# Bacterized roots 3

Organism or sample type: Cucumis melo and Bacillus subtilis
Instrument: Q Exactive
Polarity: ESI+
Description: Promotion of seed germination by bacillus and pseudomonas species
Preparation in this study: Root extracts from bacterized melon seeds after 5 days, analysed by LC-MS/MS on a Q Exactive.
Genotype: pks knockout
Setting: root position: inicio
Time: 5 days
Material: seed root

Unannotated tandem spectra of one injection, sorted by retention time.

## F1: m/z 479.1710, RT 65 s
m/z Int.
142.017 3
231.080 2
251.134 2
275.071 18
293.080 27
347.130 12
441.269 2
479.172 100

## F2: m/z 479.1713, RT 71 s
m/z Int.
139.906 1
142.017 2
145.905 1
160.029 1
220.219 1
253.793 1
275.068 10
293.081 13
347.132 13
383.878 1
465.458 1
479.172 100

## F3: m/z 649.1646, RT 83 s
m/z Int.
98.975 24
107.049 31
116.986 13
158.996 100
160.001 3
177.007 45
208.102 3
219.017 37
233.033 31
237.028 5
251.043 4
275.043 36
335.064 31
353.075 50
441.108 6
483.117 13
483.660 4
492.453 4
643.587 4

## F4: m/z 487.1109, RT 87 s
m/z Int.
84.960 9
98.975 7
107.049 100
116.986 5
132.981 5
150.991 5
160.976 6
170.996 11
174.991 9
178.985 7
181.017 5
189.007 6
193.002 24
201.007 9
217.002 5
219.017 55
237.028 38
239.023 7
277.022 59
295.033 56
383.065 58
441.107 9

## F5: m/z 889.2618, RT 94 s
m/z Int.
107.049 22
143.001 2
158.996 4
170.996 6
174.991 6
189.007 3
193.001 14
201.007 4
217.002 3
219.017 28
237.028 12
239.022 6
247.012 2
277.022 44
281.033 3
295.033 40
295.066 2
381.069 2
383.064 100
441.108 14
459.079 10
487.112 8

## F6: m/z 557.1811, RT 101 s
m/z Int.
107.049 95
137.059 7
152.832 3
157.047 22
173.041 20
193.831 3
234.119 3
282.209 3
289.089 69
290.338 3
317.084 79
335.093 5
441.137 20
451.140 6
557.182 100

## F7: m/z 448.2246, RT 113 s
m/z Int.
75.044 3
85.028 5
107.049 100
111.982 2
145.028 6
147.078 3
154.085 3
174.826 2
177.054 36
195.065 24
221.133 3
269.101 16
269.247 3
391.155 3
414.198 3

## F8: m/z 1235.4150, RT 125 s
m/z Int.
107.049 45
108.052 2
157.047 2
245.063 84
361.110 100
523.162 3
629.204 71

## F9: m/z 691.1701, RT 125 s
m/z Int.
98.975 22
107.049 54
112.991 12
116.986 13
131.001 16
158.996 34
173.012 100
177.007 23
191.022 48
201.007 62
215.022 15
219.017 41
233.033 44
257.033 72
261.027 19
275.043 55
317.054 64
331.069 11
349.080 12
377.075 59
395.086 20
525.127 12

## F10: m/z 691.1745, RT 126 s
m/z Int.
98.975 20
107.049 49
112.991 12
116.985 12
131.001 12
158.996 31
173.012 100
177.007 21
191.022 39
201.007 63
215.023 15
219.017 35
233.033 46
247.049 13
257.033 71
261.028 23
275.043 65
317.054 74
377.075 60
395.085 26
483.119 13
525.126 16

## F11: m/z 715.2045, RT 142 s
m/z Int.
98.093 6
107.049 44
178.849 6
189.915 6
245.063 91
361.110 100
467.253 6
542.937 7
715.205 12

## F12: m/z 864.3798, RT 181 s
m/z Int.
111.081 1
351.141 20
587.281 1
683.339 11
685.355 100
743.345 1
804.360 9
864.380 25

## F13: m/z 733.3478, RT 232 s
m/z Int.
79.051 5
98.975 51
116.986 11
146.936 6
148.189 4
158.996 43
177.007 22
209.212 5
219.018 6
267.090 29
293.106 6
369.120 9
387.133 11
567.296 40
575.170 6
585.305 11
687.345 7
702.132 6
705.356 49
733.348 100

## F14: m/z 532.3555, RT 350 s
m/z Int.
112.895 6
145.028 51
146.032 7
177.055 100
178.058 54
211.038 6
263.047 11
319.109 51
375.172 87
402.061 6
431.233 42
487.296 27
511.839 8
532.354 13

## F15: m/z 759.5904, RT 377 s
m/z Int.
81.070 2
86.096 15
93.069 2
94.065 1
95.086 2
121.101 2
124.999 3
135.116 2
184.073 100
185.077 18
186.078 8
204.914 1
233.227 1
250.252 3
262.252 55
280.264 2
296.060 1
504.478 2
516.477 9
534.489 6
696.537 4
733.096 1

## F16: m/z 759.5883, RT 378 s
m/z Int.
86.097 13
93.069 2
95.086 2
125.000 7
184.073 100
185.077 23
186.078 7
233.227 2
245.227 2
250.253 1
262.252 44
272.257 2
280.264 2
516.477 8
534.487 3
696.534 2

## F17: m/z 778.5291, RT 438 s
m/z Int.
79.070 2
81.992 2
86.096 23
125.000 8
134.170 2
146.981 18
151.938 1
184.073 100
248.963 2
273.049 2
288.933 2
390.218 2
467.369 2
595.471 4
719.461 6

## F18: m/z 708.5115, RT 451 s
m/z Int.
134.981 5
327.077 12
383.140 26
439.202 52
495.265 100
551.328 50
596.473 5
607.390 45
663.452 29
